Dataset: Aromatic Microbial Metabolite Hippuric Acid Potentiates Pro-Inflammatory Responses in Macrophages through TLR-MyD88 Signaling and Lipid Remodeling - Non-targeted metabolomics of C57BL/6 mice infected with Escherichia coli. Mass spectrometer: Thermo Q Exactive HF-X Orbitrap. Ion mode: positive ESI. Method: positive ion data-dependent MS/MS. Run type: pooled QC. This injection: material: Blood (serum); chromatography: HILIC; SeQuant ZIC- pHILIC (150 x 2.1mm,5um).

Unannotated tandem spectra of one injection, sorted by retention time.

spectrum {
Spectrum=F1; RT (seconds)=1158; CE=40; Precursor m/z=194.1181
56.0498: I = 2.74
58.0657: I = 2.04
59.0495: I = 3.70
70.0654: I = 2.98
71.0732: I = 15.85
72.0810: I = 100.00
84.0810: I = 2.73
98.9846: I = 10.92
123.0114: I = 45.54
135.0444: I = 9.43
147.0685: I = 1.91
147.0807: I = 11.54
148.1127: I = 3.67
158.9612: I = 34.34
166.0866: I = 2.84
176.1079: I = 2.49
176.9717: I = 68.01
194.1158: I = 22.47
}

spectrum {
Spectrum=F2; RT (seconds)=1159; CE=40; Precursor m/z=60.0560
52.2895: I = 2.57
60.0559: I = 100.00
}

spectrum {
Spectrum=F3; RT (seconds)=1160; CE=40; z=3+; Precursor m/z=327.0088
89.0597: I = 3.06
95.0493: I = 4.96
98.9845: I = 100.00
127.1121: I = 3.01
152.0623: I = 12.89
153.0703: I = 13.25
174.9927: I = 25.30
186.9128: I = 4.29
215.0260: I = 6.11
228.0941: I = 6.91
229.1006: I = 4.53
230.1503: I = 2.93
233.0363: I = 24.01
251.0008: I = 10.27
251.0472: I = 12.18
257.1657: I = 3.26
286.8819: I = 3.91
351.0511: I = 2.69
}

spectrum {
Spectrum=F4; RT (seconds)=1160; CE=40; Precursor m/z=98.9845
81.0453: I = 4.19
82.0656: I = 5.07
98.9845: I = 100.00
}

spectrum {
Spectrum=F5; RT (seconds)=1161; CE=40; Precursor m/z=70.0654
67.5255: I = 2.18
70.0654: I = 100.00
}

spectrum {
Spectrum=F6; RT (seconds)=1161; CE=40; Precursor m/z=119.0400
90.9785: I = 8.89
91.0546: I = 100.00
117.0707: I = 14.06
}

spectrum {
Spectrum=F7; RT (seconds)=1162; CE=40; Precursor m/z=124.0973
124.0399: I = 43.90
124.0764: I = 29.03
124.0872: I = 100.00
124.1125: I = 19.30
}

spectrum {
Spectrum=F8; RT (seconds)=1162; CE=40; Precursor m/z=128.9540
58.0095: I = 4.37
62.9820: I = 22.16
67.9638: I = 5.25
128.9538: I = 100.00
}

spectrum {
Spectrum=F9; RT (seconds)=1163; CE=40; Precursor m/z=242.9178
131.0867: I = 10.55
216.7709: I = 9.46
224.9077: I = 72.22
242.9180: I = 100.00
}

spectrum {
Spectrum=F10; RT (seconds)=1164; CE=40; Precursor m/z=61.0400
54.6793: I = 1.38
61.0399: I = 100.00
}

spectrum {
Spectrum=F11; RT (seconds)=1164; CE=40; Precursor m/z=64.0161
50.3230: I = 77.09
50.8609: I = 100.00
51.7282: I = 85.47
52.3122: I = 91.63
52.7252: I = 81.04
53.6301: I = 84.93
53.9881: I = 82.55
54.0008: I = 83.41
54.0566: I = 79.20
54.8014: I = 90.82
55.0860: I = 88.60
55.7194: I = 83.63
57.7473: I = 97.68
58.2632: I = 90.76
58.2904: I = 77.85
60.1036: I = 80.44
60.1069: I = 92.06
62.4430: I = 92.92
}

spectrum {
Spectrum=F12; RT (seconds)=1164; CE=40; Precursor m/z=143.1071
53.5006: I = 64.74
60.9957: I = 82.55
68.3360: I = 86.09
75.5398: I = 90.40
84.3287: I = 69.44
86.7736: I = 75.66
113.4671: I = 81.78
121.7781: I = 100.00
125.3888: I = 80.04
}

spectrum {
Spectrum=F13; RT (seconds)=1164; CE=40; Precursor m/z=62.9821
62.9822: I = 100.00
}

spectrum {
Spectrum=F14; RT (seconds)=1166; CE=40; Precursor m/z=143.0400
67.9701: I = 100.00
}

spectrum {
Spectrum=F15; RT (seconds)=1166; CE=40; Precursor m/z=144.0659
52.4963: I = 68.40
66.0936: I = 69.56
88.1446: I = 68.28
90.3692: I = 80.37
98.0606: I = 100.00
117.6335: I = 68.08
}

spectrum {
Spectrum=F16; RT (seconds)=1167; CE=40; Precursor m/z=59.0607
59.0607: I = 100.00
}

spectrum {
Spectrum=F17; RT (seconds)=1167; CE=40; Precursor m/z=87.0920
54.3881: I = 9.11
64.4038: I = 11.28
70.0654: I = 100.00
87.0919: I = 22.88
}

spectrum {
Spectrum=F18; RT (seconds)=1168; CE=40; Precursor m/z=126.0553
58.3482: I = 9.67
58.3807: I = 9.75
126.0554: I = 100.00
}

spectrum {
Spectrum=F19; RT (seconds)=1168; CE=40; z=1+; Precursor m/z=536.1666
73.0472: I = 31.23
91.0579: I = 13.29
149.0454: I = 27.00
167.0558: I = 36.28
184.1688: I = 9.06
266.9963: I = 12.08
281.0528: I = 13.85
283.0311: I = 15.71
299.0621: I = 100.00
304.2037: I = 9.60
309.2709: I = 9.36
344.9756: I = 12.62
415.0391: I = 27.54
503.1092: I = 14.59
528.1639: I = 10.27
}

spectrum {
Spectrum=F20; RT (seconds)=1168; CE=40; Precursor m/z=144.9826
55.9015: I = 25.66
86.8853: I = 31.35
121.9664: I = 100.00
}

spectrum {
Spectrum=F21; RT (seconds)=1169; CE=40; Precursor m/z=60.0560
54.7342: I = 3.80
60.0560: I = 100.00
}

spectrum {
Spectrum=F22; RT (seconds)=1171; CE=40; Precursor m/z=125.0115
97.0764: I = 100.00
105.0916: I = 75.67
}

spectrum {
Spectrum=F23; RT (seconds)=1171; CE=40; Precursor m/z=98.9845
81.0450: I = 3.49
82.0294: I = 3.39
98.9845: I = 100.00
}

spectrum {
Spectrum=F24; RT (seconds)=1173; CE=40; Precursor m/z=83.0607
55.0547: I = 9.95
83.0606: I = 100.00
}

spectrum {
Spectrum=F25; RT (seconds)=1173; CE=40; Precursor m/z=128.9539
62.9822: I = 20.40
77.8955: I = 6.85
128.9539: I = 100.00
}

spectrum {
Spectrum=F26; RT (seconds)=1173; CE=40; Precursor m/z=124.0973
87.9864: I = 100.00
}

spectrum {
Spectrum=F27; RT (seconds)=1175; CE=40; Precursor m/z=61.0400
51.5159: I = 1.21
61.0400: I = 100.00
}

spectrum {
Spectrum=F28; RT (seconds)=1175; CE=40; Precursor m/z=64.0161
52.0199: I = 89.45
53.2173: I = 89.60
53.8549: I = 100.00
55.7058: I = 99.02
60.2057: I = 88.13
}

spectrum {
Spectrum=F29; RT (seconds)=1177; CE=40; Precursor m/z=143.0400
73.6133: I = 100.00
78.0929: I = 79.85
96.1158: I = 80.25
114.8341: I = 79.70
140.3479: I = 75.56
}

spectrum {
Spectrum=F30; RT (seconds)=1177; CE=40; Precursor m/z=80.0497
80.0497: I = 100.00
}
